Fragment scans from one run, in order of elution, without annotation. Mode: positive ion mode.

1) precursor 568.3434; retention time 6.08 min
507.2427 (78), 499.2473 (78), 426.4817 (81), 386.3097 (109), 373.2440 (90), 363.2709 (92), 342.1827 (129), 312.6887 (105), 258.1078 (114), 241.1950 (80), 198.1178 (81), 185.0741 (125), 184.0716 (999), 146.9806 (197), 145.0990 (81), 133.0733 (78), 131.0027 (117), 125.0011 (260)

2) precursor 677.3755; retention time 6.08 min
677.3681 (999), 567.7833 (231), 550.7752 (269), 521.8013 (231), 496.4514 (189), 492.4930 (226), 469.1959 (179), 396.3414 (391), 395.7568 (193), 388.8856 (203), 371.1834 (207), 353.1786 (240), 350.8984 (179), 344.9071 (179), 318.9520 (207), 262.0933 (245), 201.1246 (245), 184.0789 (212)

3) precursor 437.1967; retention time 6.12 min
437.1929 (999), 395.2189 (264), 360.8676 (238), 306.8497 (280), 303.1170 (280), 298.3009 (321), 282.8754 (238), 282.2769 (326), 266.2843 (833), 256.2625 (264), 254.1242 (285), 230.1456 (217), 221.9493 (233), 188.1021 (290), 178.0967 (254), 165.0417 (295), 133.1031 (217), 110.0683 (280)

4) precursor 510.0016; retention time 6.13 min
508.3958 (999), 508.2744 (297), 478.3478 (304), 466.1377 (333), 454.7214 (297), 436.3592 (456), 424.4053 (297), 405.9790 (413), 400.8496 (427), 399.8587 (297), 352.3268 (398), 339.1248 (340), 338.9270 (319), 282.8989 (319), 210.0734 (449), 184.0746 (507), 100.0493 (290), 49.9779 (290)

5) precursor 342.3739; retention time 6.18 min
342.3690 (999), 328.3154 (484), 324.3631 (389), 298.3114 (463), 294.3189 (494), 282.2701 (410), 268.2989 (400), 258.9118 (536), 252.9242 (379), 233.8930 (473), 231.2632 (442), 217.8789 (536), 178.8990 (610), 174.1864 (831), 171.9422 (547), 131.0003 (515), 120.0788 (389), 106.0884 (589)

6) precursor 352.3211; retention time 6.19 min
338.3450 (585), 336.3249 (999), 308.2903 (487), 294.9337 (487), 286.8803 (512), 273.8430 (475), 264.9022 (536), 262.1416 (512), 258.9056 (707), 254.9206 (487), 245.0062 (463), 216.0363 (426), 213.1402 (695), 184.0677 (414), 176.8936 (402), 165.0800 (536), 112.9181 (548), 102.0928 (402)

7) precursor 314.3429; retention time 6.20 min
314.3395 (999), 296.9161 (204), 283.0862 (195), 282.8119 (222), 276.9126 (218), 258.8960 (271), 258.2790 (266), 251.0044 (195), 215.0172 (244), 211.9079 (204), 202.2154 (524), 198.9361 (275), 198.1178 (231), 184.2069 (258), 174.1832 (555), 162.9531 (222), 157.1708 (204), 85.0509 (195)

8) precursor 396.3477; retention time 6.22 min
396.3421 (999), 394.2073 (32), 382.3766 (30), 338.3399 (113), 325.9019 (37), 299.1947 (29), 294.3021 (32), 279.2675 (32), 264.9184 (42), 200.9216 (30), 198.9697 (33), 180.9561 (30), 179.0402 (42), 163.9473 (30), 136.9255 (29), 133.1008 (34), 121.0988 (39), 107.0799 (32)

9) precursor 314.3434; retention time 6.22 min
314.3417 (999), 312.3336 (154), 259.8890 (138), 258.2791 (430), 256.2625 (135), 241.2700 (176), 227.9482 (141), 216.0743 (141), 184.2067 (132), 184.0744 (135), 174.1880 (399), 173.1363 (160), 170.0126 (148), 167.0227 (135), 156.1750 (261), 121.1251 (145), 104.1062 (148), 104.0149 (151)

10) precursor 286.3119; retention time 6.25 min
286.3080 (999), 270.9574 (97), 269.9144 (212), 268.2969 (330), 262.9439 (123), 254.2889 (110), 250.8565 (112), 247.9256 (135), 232.9268 (110), 218.9548 (128), 217.9112 (130), 212.2264 (89), 198.9363 (123), 194.9529 (102), 190.9634 (84), 170.9552 (110), 131.0016 (92), 104.1082 (135)

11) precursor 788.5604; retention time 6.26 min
788.5607 (458), 729.5222 (215), 729.4802 (999), 657.0854 (226), 645.4315 (260), 640.7005 (298), 605.4794 (204), 603.5374 (210), 544.8116 (204), 543.1926 (226), 523.1376 (215), 397.3488 (237), 396.3458 (889), 341.3001 (248), 316.2261 (204), 185.0787 (287), 184.0709 (806), 125.0016 (276)

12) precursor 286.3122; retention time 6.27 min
286.3099 (999), 284.3391 (365), 282.9757 (504), 268.2973 (721), 235.0261 (400), 234.9529 (374), 224.8925 (391), 216.9347 (330), 210.9217 (348), 206.9314 (426), 193.0995 (374), 171.0094 (382), 136.9294 (356), 135.0422 (365), 130.0256 (365), 125.0105 (434), 118.9212 (556), 74.9755 (348)

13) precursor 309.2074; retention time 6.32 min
290.8900 (377), 286.0021 (443), 260.9293 (424), 258.8964 (405), 249.1866 (490), 221.1178 (547), 200.9472 (556), 193.1235 (773), 175.1110 (999), 170.9633 (490), 165.0521 (500), 161.0958 (782), 154.9422 (462), 151.0748 (452), 136.9287 (377), 136.1216 (368), 133.0688 (434), 115.0364 (443)

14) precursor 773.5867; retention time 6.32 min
736.7007 (438), 732.7058 (466), 731.4465 (457), 715.5077 (419), 714.4892 (619), 676.7122 (514), 652.7194 (504), 592.5072 (419), 504.3493 (685), 419.1918 (856), 417.2457 (409), 401.1967 (457), 352.3123 (428), 185.0893 (504), 184.0713 (999), 170.0802 (533), 135.0031 (533), 104.1037 (419)

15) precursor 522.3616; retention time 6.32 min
502.4037 (187), 460.4061 (195), 451.2128 (216), 450.7946 (199), 436.2102 (178), 422.9407 (245), 388.8240 (195), 366.3266 (203), 360.3771 (178), 281.1957 (236), 239.1794 (187), 236.1460 (700), 219.1936 (174), 184.0699 (999), 181.9718 (178), 175.1128 (195), 159.1144 (203), 104.1084 (236)

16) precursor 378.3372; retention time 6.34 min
341.1703 (599), 331.2309 (707), 314.3337 (553), 302.1058 (799), 291.1106 (507), 286.8942 (569), 264.8637 (753), 264.2695 (630), 247.0937 (630), 242.9654 (799), 220.9078 (538), 213.0462 (722), 211.1416 (476), 205.0477 (523), 184.0679 (999), 141.0242 (615), 135.0447 (691), 103.0942 (661)

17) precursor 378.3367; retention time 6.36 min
378.3379 (999), 315.0216 (350), 314.3266 (333), 307.8193 (491), 287.1772 (324), 286.9345 (324), 281.1656 (430), 272.8864 (386), 218.8786 (350), 184.0743 (315), 177.0896 (342), 161.1429 (324), 154.9373 (324), 136.0450 (350), 133.9858 (350), 117.0492 (430), 102.8620 (333), 94.8778 (342)

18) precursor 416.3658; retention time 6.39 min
416.3701 (618), 398.3570 (150), 385.0249 (105), 379.2860 (118), 369.3625 (153), 368.3498 (240), 364.1283 (109), 341.1713 (119), 336.3209 (180), 326.3338 (175), 325.3340 (190), 324.3815 (103), 324.3242 (730), 257.2730 (103), 256.2619 (999), 235.2795 (100), 166.1064 (146), 132.9868 (102)

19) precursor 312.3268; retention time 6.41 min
312.3242 (999), 295.3201 (114), 294.3178 (175), 276.8972 (94), 258.8964 (116), 238.8810 (116), 222.9493 (101), 201.0571 (142), 198.9672 (99), 183.0627 (101), 177.1029 (144), 175.9560 (111), 156.0832 (101), 128.1389 (109), 121.1012 (131), 104.1023 (96), 98.0758 (111), 97.1025 (139)

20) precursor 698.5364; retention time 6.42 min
639.3933 (60), 494.0308 (64), 454.7517 (80), 424.3822 (96), 424.3757 (87), 423.3627 (252), 422.3589 (999), 420.3447 (60), 412.7603 (69), 405.1824 (67), 379.3288 (72), 375.2375 (69), 326.2974 (65), 256.0081 (73), 207.9716 (55), 194.1210 (69), 184.0733 (108), 131.1303 (58)

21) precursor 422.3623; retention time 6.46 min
422.3586 (999), 419.1722 (155), 377.3208 (191), 354.9079 (155), 350.8615 (168), 350.3358 (158), 339.2204 (165), 300.2970 (168), 260.9131 (175), 222.9017 (168), 198.9615 (155), 196.9467 (152), 188.9270 (162), 184.0722 (254), 162.9532 (171), 136.9303 (158), 132.9954 (155), 119.0893 (148)

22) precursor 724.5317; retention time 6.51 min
633.1932 (291), 584.5289 (264), 583.5041 (539), 546.4489 (344), 504.3055 (233), 433.0926 (238), 396.3279 (259), 395.1014 (222), 389.7665 (222), 369.2442 (233), 352.3129 (270), 281.2928 (280), 184.0737 (999), 168.0607 (270), 159.1222 (254), 141.1661 (291), 123.1146 (222), 95.0874 (233)

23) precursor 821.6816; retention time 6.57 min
821.6724 (125), 776.5037 (71), 769.8119 (73), 731.4143 (66), 690.7490 (87), 425.3657 (64), 407.1707 (73), 393.2251 (76), 277.1646 (66), 226.9436 (87), 204.0902 (78), 185.0766 (136), 184.0731 (999), 159.9459 (64), 135.0008 (90), 104.1064 (151), 98.9008 (78), 88.1100 (64)

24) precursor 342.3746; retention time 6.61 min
342.3720 (999), 339.0265 (137), 312.3763 (192), 286.3105 (116), 254.2515 (147), 242.9035 (222), 231.2457 (137), 230.2456 (147), 227.0696 (130), 207.0863 (205), 201.0375 (127), 174.1822 (304), 161.0951 (140), 155.0240 (120), 135.1095 (133), 133.0712 (140), 124.9952 (144), 121.0115 (144)

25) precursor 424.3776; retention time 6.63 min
424.3744 (999), 371.2185 (302), 340.8638 (331), 340.3426 (316), 331.2166 (496), 325.1597 (309), 325.0306 (323), 321.0407 (316), 313.2044 (323), 302.2201 (295), 261.9103 (359), 245.2184 (367), 240.0415 (316), 206.9261 (323), 162.1394 (424), 145.0993 (359), 137.0957 (446), 95.0911 (316)

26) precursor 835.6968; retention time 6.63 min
832.5040 (118), 784.8623 (94), 733.8804 (116), 714.6750 (124), 672.0588 (127), 653.2942 (107), 652.6182 (91), 613.5135 (96), 496.2706 (107), 392.8231 (113), 353.3026 (91), 333.2395 (113), 239.0841 (135), 214.1116 (99), 211.1764 (121), 185.0728 (413), 184.0753 (999), 99.0255 (157)

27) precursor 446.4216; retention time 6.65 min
446.4197 (999), 437.2079 (393), 421.1430 (410), 419.1996 (410), 388.8673 (393), 385.4105 (720), 384.3813 (982), 383.1581 (385), 340.3509 (598), 302.1958 (450), 295.2314 (393), 259.0181 (483), 256.0146 (467), 250.9355 (377), 245.1343 (500), 161.0925 (426), 150.0303 (418), 124.9974 (418)

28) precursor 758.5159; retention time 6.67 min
758.5126 (324), 716.4619 (265), 715.4616 (229), 684.6989 (214), 645.1147 (181), 617.5846 (192), 617.4894 (184), 578.5649 (269), 577.5562 (251), 555.4257 (195), 315.2267 (203), 265.2427 (192), 185.0747 (302), 184.0706 (999), 164.0069 (184), 155.1801 (195), 130.0576 (221), 111.1185 (192)

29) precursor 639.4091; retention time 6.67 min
639.4048 (999), 580.2070 (276), 575.7886 (317), 555.0274 (292), 544.8222 (276), 523.2117 (317), 510.8067 (357), 503.7155 (422), 486.7549 (292), 470.8440 (357), 461.2047 (357), 413.2618 (284), 412.9060 (309), 358.3789 (374), 355.1930 (284), 353.3175 (406), 224.1539 (292), 184.0734 (422)

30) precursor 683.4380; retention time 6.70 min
683.4285 (999), 681.4191 (268), 578.7758 (285), 574.1818 (251), 563.6122 (303), 541.4480 (234), 523.7034 (320), 518.2919 (285), 499.1684 (257), 464.0456 (291), 326.2151 (285), 280.2995 (263), 247.2035 (268), 238.0735 (240), 197.2122 (240), 184.0978 (274), 184.0665 (234), 164.0063 (280)

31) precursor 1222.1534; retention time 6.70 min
1219.1554 (64), 1086.2150 (55), 943.9899 (60), 825.9465 (57), 801.6794 (78), 789.5447 (43), 788.5894 (71), 769.9396 (48), 766.5602 (64), 481.3334 (76), 336.1142 (85), 303.1530 (90), 302.1857 (62), 302.1432 (185), 301.3081 (71), 301.1393 (999), 206.2144 (76), 186.0785 (79)

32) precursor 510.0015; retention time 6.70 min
508.3354 (697), 507.3307 (999), 477.2534 (394), 416.2473 (394), 408.4644 (458), 402.8481 (403), 401.2091 (495), 395.2770 (586), 392.8667 (522), 313.2700 (431), 301.1411 (394), 290.1683 (403), 250.0417 (412), 209.1553 (449), 184.0438 (412), 141.0621 (495), 106.0536 (477), 104.1045 (504)

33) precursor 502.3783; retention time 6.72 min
502.3725 (436), 500.3874 (200), 482.3745 (209), 480.1643 (150), 460.2569 (150), 368.1553 (189), 303.1440 (150), 300.8868 (156), 275.2243 (165), 250.8536 (156), 236.1488 (410), 202.2070 (162), 201.2017 (495), 200.1996 (999), 185.2085 (162), 143.0462 (162), 95.0872 (174), 88.0765 (150)

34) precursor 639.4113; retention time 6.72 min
639.4059 (999), 541.1607 (119), 522.8099 (147), 477.1661 (130), 458.8243 (119), 448.8417 (133), 447.8562 (193), 447.2250 (126), 420.8043 (235), 334.9627 (137), 331.1803 (130), 316.2869 (207), 316.1985 (123), 306.1225 (123), 236.1378 (133), 227.2615 (172), 184.0707 (144), 135.0008 (154)

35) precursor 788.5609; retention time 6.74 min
788.5535 (782), 731.4814 (160), 730.4921 (192), 729.4780 (704), 678.7207 (156), 605.4882 (242), 602.2097 (178), 585.5220 (160), 555.3219 (160), 530.8409 (174), 410.2706 (156), 391.3457 (160), 295.2960 (164), 208.9967 (160), 207.9973 (299), 184.0729 (999), 183.9733 (164), 113.1318 (206)

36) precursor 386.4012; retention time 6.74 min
386.3957 (999), 366.3876 (118), 343.4018 (125), 341.1782 (560), 335.1866 (111), 326.3371 (113), 325.3678 (396), 324.3594 (521), 305.2597 (111), 257.9753 (121), 256.8425 (118), 242.1010 (111), 230.1186 (130), 192.9579 (152), 184.0705 (145), 156.1742 (121), 154.9446 (186), 139.1103 (116)

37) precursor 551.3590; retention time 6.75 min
551.3533 (999), 548.4860 (230), 486.8113 (180), 448.2725 (222), 429.9309 (184), 410.2867 (213), 382.1422 (188), 343.1844 (196), 337.3326 (196), 309.7100 (213), 292.2313 (201), 275.2669 (184), 272.0523 (184), 236.1459 (606), 228.2277 (201), 199.1410 (180), 136.0728 (171), 121.0704 (184)

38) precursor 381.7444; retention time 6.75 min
379.2394 (770), 361.9227 (737), 343.1807 (737), 341.1767 (721), 324.3178 (671), 303.1956 (671), 300.8900 (901), 298.1706 (671), 289.1691 (671), 285.2086 (819), 282.9157 (721), 281.2488 (868), 249.1613 (803), 247.2186 (999), 245.9568 (737), 235.0873 (803), 217.0550 (721), 207.0918 (901)

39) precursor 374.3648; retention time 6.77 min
374.3593 (808), 348.8487 (225), 335.1844 (230), 326.3394 (999), 326.3059 (225), 311.3011 (235), 266.9392 (235), 198.0199 (260), 196.0850 (250), 190.0961 (240), 189.0472 (279), 185.0683 (235), 184.0714 (372), 141.1256 (230), 139.0095 (255), 136.9379 (294), 122.0792 (318), 98.9878 (269)

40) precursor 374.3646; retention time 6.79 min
356.3373 (155), 334.8894 (149), 327.3487 (270), 326.3396 (999), 312.3197 (290), 312.2933 (182), 299.9005 (186), 266.0883 (145), 251.1336 (149), 238.0945 (162), 234.9042 (149), 203.1833 (145), 184.0708 (192), 136.9279 (149), 118.0821 (159), 116.0721 (192), 113.0556 (152), 109.1002 (159)

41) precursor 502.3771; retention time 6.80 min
502.3714 (261), 488.1944 (105), 360.2445 (101), 348.1097 (88), 303.1158 (101), 292.2312 (84), 291.2223 (158), 279.0981 (84), 252.2507 (86), 236.1465 (141), 201.2137 (103), 200.1988 (999), 200.1245 (86), 194.9947 (86), 183.0007 (89), 144.1017 (177), 131.0847 (101), 95.0813 (107)

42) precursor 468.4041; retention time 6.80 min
468.4011 (999), 446.7492 (90), 420.3101 (96), 400.7740 (116), 368.9986 (86), 343.2579 (77), 328.3229 (105), 324.2022 (86), 321.8072 (86), 308.1996 (86), 294.3214 (103), 289.7003 (88), 287.2949 (86), 281.1887 (88), 279.0815 (74), 165.0494 (79), 127.0424 (83), 119.0979 (77)

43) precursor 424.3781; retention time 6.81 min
424.3752 (999), 421.3831 (79), 357.2420 (81), 336.1243 (81), 308.8354 (109), 302.2645 (92), 262.8989 (95), 251.1273 (106), 235.9632 (81), 218.9137 (86), 203.1124 (83), 202.0282 (90), 184.0763 (97), 166.0653 (95), 159.0440 (100), 158.0372 (92), 125.0039 (81), 115.9585 (90)

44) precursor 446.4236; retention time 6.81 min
446.4197 (999), 400.8456 (88), 386.3871 (108), 385.3870 (312), 384.3808 (718), 356.2427 (95), 341.3627 (126), 340.3571 (172), 297.1649 (87), 289.1926 (100), 284.2931 (126), 254.1506 (100), 249.2523 (87), 184.0677 (132), 157.0411 (93), 146.1196 (88), 133.0366 (93), 132.0977 (83)

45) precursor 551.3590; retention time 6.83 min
551.3539 (999), 467.2463 (64), 443.2290 (63), 417.0096 (66), 341.1644 (64), 302.2265 (67), 297.7550 (73), 292.9048 (74), 277.2205 (71), 276.9821 (64), 275.1513 (82), 256.2609 (215), 254.1527 (76), 239.1268 (68), 218.1346 (70), 200.1527 (74), 146.0710 (63), 120.0919 (76)

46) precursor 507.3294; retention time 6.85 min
507.3311 (999), 473.7088 (128), 465.2010 (110), 449.2424 (135), 439.4642 (105), 415.1717 (112), 392.3337 (126), 388.2825 (105), 343.8920 (114), 261.0768 (133), 249.9216 (140), 238.0146 (103), 211.1009 (105), 184.0677 (103), 177.2112 (119), 167.9803 (114), 163.1105 (126), 104.1050 (149)

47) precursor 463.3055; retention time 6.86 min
463.3004 (999), 456.9551 (78), 398.8412 (73), 365.8760 (67), 337.1534 (104), 313.3256 (67), 307.3133 (66), 302.1400 (67), 300.2967 (75), 294.3124 (106), 269.8684 (92), 264.2648 (77), 263.1473 (70), 254.1432 (73), 252.1559 (70), 241.1178 (70), 230.1517 (69), 172.9453 (75)

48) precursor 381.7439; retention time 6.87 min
379.3632 (336), 361.2569 (403), 352.3903 (403), 348.8782 (320), 342.1864 (395), 341.1765 (999), 331.2268 (336), 329.0513 (365), 324.3311 (320), 315.1953 (581), 303.2543 (328), 301.0865 (380), 292.9354 (462), 256.2657 (403), 251.1115 (395), 212.1686 (432), 198.9697 (336), 195.8678 (403)

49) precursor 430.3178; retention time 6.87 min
428.4102 (481), 411.2781 (413), 400.2843 (586), 359.1920 (376), 351.1331 (383), 345.1656 (391), 343.1892 (391), 341.1313 (383), 297.2745 (526), 257.2664 (871), 256.2608 (999), 254.1495 (481), 250.1700 (443), 244.1353 (413), 241.1564 (421), 226.9523 (503), 225.9855 (383), 174.1454 (894)

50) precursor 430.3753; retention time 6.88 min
334.1802 (103), 328.1141 (112), 324.3249 (123), 300.2866 (110), 293.6816 (105), 263.1411 (126), 257.2666 (314), 256.2612 (999), 252.1403 (132), 251.2378 (103), 241.1180 (101), 239.1885 (123), 212.2383 (117), 200.2051 (193), 198.9710 (115), 174.1469 (180), 164.0366 (112), 121.0639 (117)

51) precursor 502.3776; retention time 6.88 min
502.3705 (519), 479.2752 (137), 454.9084 (149), 453.2470 (137), 433.1974 (168), 380.8215 (152), 359.1659 (143), 345.1585 (159), 342.2802 (152), 300.2555 (134), 233.1554 (152), 201.2002 (286), 200.2007 (999), 186.2193 (180), 176.1169 (152), 167.0229 (143), 165.0955 (140), 132.9426 (146)

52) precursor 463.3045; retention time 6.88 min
459.4418 (237), 386.2827 (247), 311.1924 (282), 295.1867 (237), 294.3140 (999), 283.1869 (242), 269.1438 (247), 263.8869 (242), 242.9126 (247), 240.0213 (252), 233.1518 (257), 184.0786 (237), 182.0227 (303), 157.1185 (242), 136.9316 (227), 130.0733 (247), 127.0326 (252), 123.1165 (242)

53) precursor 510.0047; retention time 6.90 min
508.3367 (863), 507.3256 (863), 472.7275 (863), 469.0292 (681), 464.7826 (712), 455.1616 (999), 454.7944 (727), 427.7073 (697), 410.8353 (787), 396.8345 (681), 349.3434 (697), 349.2802 (757), 327.3259 (742), 303.1925 (742), 252.1026 (742), 237.1383 (817), 147.0898 (772), 104.1186 (802)

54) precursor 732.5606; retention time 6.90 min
620.2466 (78), 596.5151 (114), 595.5079 (162), 547.4576 (125), 378.2751 (272), 360.2537 (102), 359.2577 (999), 324.8764 (87), 215.2510 (80), 202.1700 (81), 184.0722 (577), 175.1497 (86), 163.1496 (89), 137.1330 (78), 135.1197 (90), 131.0894 (81), 129.0551 (83), 117.0708 (92)

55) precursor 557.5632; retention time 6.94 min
509.0906 (144), 456.1652 (141), 410.2829 (124), 395.2744 (147), 391.0273 (124), 314.1045 (133), 308.6959 (130), 293.1673 (133), 284.2935 (432), 270.8499 (127), 270.2969 (158), 257.2623 (390), 256.2617 (999), 252.1491 (144), 209.0486 (155), 198.1264 (121), 125.0018 (155), 104.1043 (169)

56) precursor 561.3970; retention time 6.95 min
561.3950 (999), 545.3371 (135), 474.7921 (126), 411.3390 (138), 380.8681 (129), 376.2630 (129), 289.1455 (132), 288.9291 (146), 286.3067 (157), 285.2952 (118), 284.2971 (180), 278.8989 (123), 257.2559 (236), 233.1761 (123), 220.9296 (138), 164.0060 (126), 117.1009 (140), 73.9322 (126)

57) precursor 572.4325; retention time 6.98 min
572.4313 (363), 460.8287 (250), 402.7798 (358), 341.1831 (471), 341.1427 (295), 321.0801 (352), 308.9231 (363), 301.2852 (261), 300.8764 (267), 297.1766 (329), 284.2926 (250), 283.3109 (437), 272.2429 (301), 265.9719 (278), 257.2636 (250), 256.2609 (999), 220.1104 (278), 153.0688 (261)

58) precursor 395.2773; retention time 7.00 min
393.1965 (709), 386.1696 (526), 372.2807 (655), 367.2155 (870), 367.1888 (569), 341.1612 (559), 325.2083 (709), 306.1537 (569), 301.8605 (526), 281.1457 (526), 267.1600 (580), 264.0616 (559), 256.2597 (516), 252.1486 (537), 245.1374 (999), 235.7589 (591), 198.9616 (644), 184.0700 (601)

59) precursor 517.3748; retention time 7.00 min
517.3700 (999), 510.2493 (200), 454.3871 (214), 437.3326 (239), 417.2783 (263), 413.2819 (273), 404.2849 (214), 389.2596 (229), 377.2399 (214), 349.8788 (244), 331.1586 (214), 309.2694 (224), 286.1233 (190), 241.2338 (244), 239.0902 (263), 235.0966 (244), 216.1945 (190), 127.0269 (190)

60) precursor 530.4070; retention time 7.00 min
530.4043 (685), 528.4108 (195), 527.4165 (231), 473.3047 (170), 451.2636 (180), 403.4228 (238), 375.2145 (224), 302.2096 (184), 300.2848 (195), 257.2659 (256), 256.2599 (299), 229.2378 (368), 228.2289 (999), 222.8247 (195), 209.9699 (195), 184.0679 (180), 135.0517 (162), 104.1079 (162)

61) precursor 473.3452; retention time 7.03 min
473.3454 (999), 441.9578 (232), 393.8567 (186), 368.0219 (272), 349.2654 (263), 341.2238 (200), 339.9538 (232), 332.2310 (236), 322.2611 (209), 293.8252 (236), 275.2343 (223), 261.1512 (191), 252.1469 (263), 181.0983 (223), 178.0094 (213), 156.1753 (191), 124.9997 (223), 83.0363 (250)

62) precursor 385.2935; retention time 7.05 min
385.2930 (420), 342.1797 (412), 341.1786 (999), 336.9277 (366), 331.2347 (412), 318.3845 (389), 311.2209 (404), 257.2542 (366), 245.2153 (359), 200.1924 (374), 193.0751 (420), 184.0743 (397), 163.0448 (397), 136.9493 (366), 135.9176 (366), 118.9202 (595), 95.9328 (374), 82.1019 (374)

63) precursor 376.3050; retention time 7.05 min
374.3616 (880), 374.3035 (333), 364.7325 (370), 358.2584 (370), 337.9068 (414), 323.7513 (348), 301.0422 (385), 277.0952 (444), 268.2590 (340), 264.2641 (370), 263.1284 (355), 227.0007 (370), 209.1408 (355), 192.1862 (363), 184.0735 (999), 172.1122 (355), 113.0494 (385), 111.1206 (363)

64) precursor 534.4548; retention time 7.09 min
534.4521 (852), 532.4124 (69), 492.3965 (53), 473.3003 (56), 366.1543 (61), 355.2266 (65), 305.2067 (69), 303.1404 (67), 274.2730 (75), 257.2629 (195), 256.2625 (999), 255.7187 (63), 229.2290 (81), 228.2299 (159), 221.1784 (55), 220.1825 (102), 219.1727 (249), 145.1016 (52)

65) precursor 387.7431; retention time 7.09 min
385.1758 (196), 361.2627 (130), 360.2109 (166), 359.1862 (237), 345.8168 (141), 343.1923 (144), 342.1778 (262), 341.1783 (999), 321.9325 (160), 300.1385 (144), 285.1887 (130), 281.2490 (149), 278.2351 (127), 239.0871 (185), 205.0847 (144), 184.0692 (270), 143.1222 (124), 122.0617 (166)

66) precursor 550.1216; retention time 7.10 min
547.4201 (454), 511.0896 (999), 510.0942 (807), 509.0838 (595), 493.3370 (404), 489.4879 (393), 472.2993 (404), 424.2506 (686), 417.5057 (404), 406.7092 (414), 402.7758 (414), 387.7423 (474), 347.7020 (495), 332.2234 (444), 312.0739 (414), 270.2773 (393), 220.1723 (434), 184.0706 (454)

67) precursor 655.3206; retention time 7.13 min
639.6102 (448), 600.2480 (500), 599.2602 (749), 583.3735 (448), 543.1932 (999), 457.8238 (552), 433.1889 (645), 417.1810 (458), 408.1790 (500), 381.3850 (468), 379.2516 (728), 369.1876 (635), 365.1125 (593), 313.1256 (510), 267.1233 (510), 262.1776 (448), 258.2217 (448), 175.0129 (572)

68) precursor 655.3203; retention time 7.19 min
655.3108 (788), 638.2020 (477), 600.2540 (972), 599.2695 (706), 599.2407 (623), 562.4601 (440), 543.1963 (605), 527.3038 (504), 490.2495 (449), 380.2552 (403), 369.1804 (431), 323.8804 (412), 323.1899 (578), 313.1219 (440), 303.2477 (431), 291.1581 (550), 267.1192 (999), 259.1668 (660)

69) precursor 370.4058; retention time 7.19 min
370.4034 (999), 361.2574 (102), 349.9867 (95), 329.1419 (87), 324.8763 (74), 316.8885 (76), 308.9162 (87), 280.3525 (104), 277.1083 (89), 259.1973 (111), 234.2313 (102), 228.2339 (91), 202.2067 (104), 187.1488 (93), 184.0652 (76), 179.1442 (95), 171.1142 (102), 147.1139 (72)

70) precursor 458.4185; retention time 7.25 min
458.4154 (903), 445.9885 (335), 443.9075 (342), 438.3224 (342), 438.2922 (397), 437.8277 (513), 437.4691 (335), 437.3218 (999), 430.3390 (431), 426.3419 (376), 403.7698 (349), 403.2632 (431), 402.7691 (342), 397.1666 (329), 325.3123 (527), 263.1569 (370), 259.1168 (322), 184.0703 (376)

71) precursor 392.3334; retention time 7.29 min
325.2705 (541), 267.1603 (881), 258.0424 (646), 213.1665 (705), 197.9836 (611), 196.1157 (588), 189.0801 (576), 188.9297 (541), 188.1459 (552), 184.0699 (729), 174.1236 (823), 171.0335 (529), 149.0210 (658), 136.9308 (999), 130.0756 (564), 128.0195 (529), 124.9989 (870), 99.9161 (529)

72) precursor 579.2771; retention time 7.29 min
579.2786 (999), 537.2898 (368), 479.4189 (306), 466.0994 (325), 454.8448 (355), 434.2307 (288), 430.8099 (337), 425.8374 (331), 411.2744 (343), 374.3441 (313), 350.1167 (337), 333.0105 (257), 298.9164 (313), 282.2839 (300), 255.2226 (294), 247.0968 (319), 189.1348 (331), 104.1063 (282)

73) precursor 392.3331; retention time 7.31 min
392.3287 (999), 367.2021 (206), 283.1503 (186), 244.1824 (198), 244.1420 (202), 199.1273 (202), 197.1312 (186), 194.9728 (214), 184.0766 (206), 180.9805 (190), 173.9567 (186), 172.1109 (465), 170.0959 (194), 165.9503 (210), 159.1170 (198), 157.0863 (214), 149.0241 (356), 104.1085 (198)

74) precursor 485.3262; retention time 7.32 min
441.3015 (734), 435.2680 (812), 421.3145 (656), 415.7603 (702), 404.9464 (999), 384.2062 (640), 344.9409 (624), 333.1996 (749), 332.8732 (859), 304.2011 (780), 265.2524 (718), 252.1466 (859), 212.1516 (687), 200.1952 (780), 187.1462 (624), 163.1159 (718), 150.0401 (812), 147.1139 (812)

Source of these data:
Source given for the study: Bryozoan and Tunicates
Mass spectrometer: maXis
Study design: Extracts of bryozoan and tunicate invertebrates from a reef were profiled by UPLC-MS/MS for molecular networking.
Preparation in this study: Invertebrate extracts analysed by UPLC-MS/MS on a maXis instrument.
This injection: material: invertebrate extract (bryozoan or tunicate); method: UPLC-MS/MS, maXis
Data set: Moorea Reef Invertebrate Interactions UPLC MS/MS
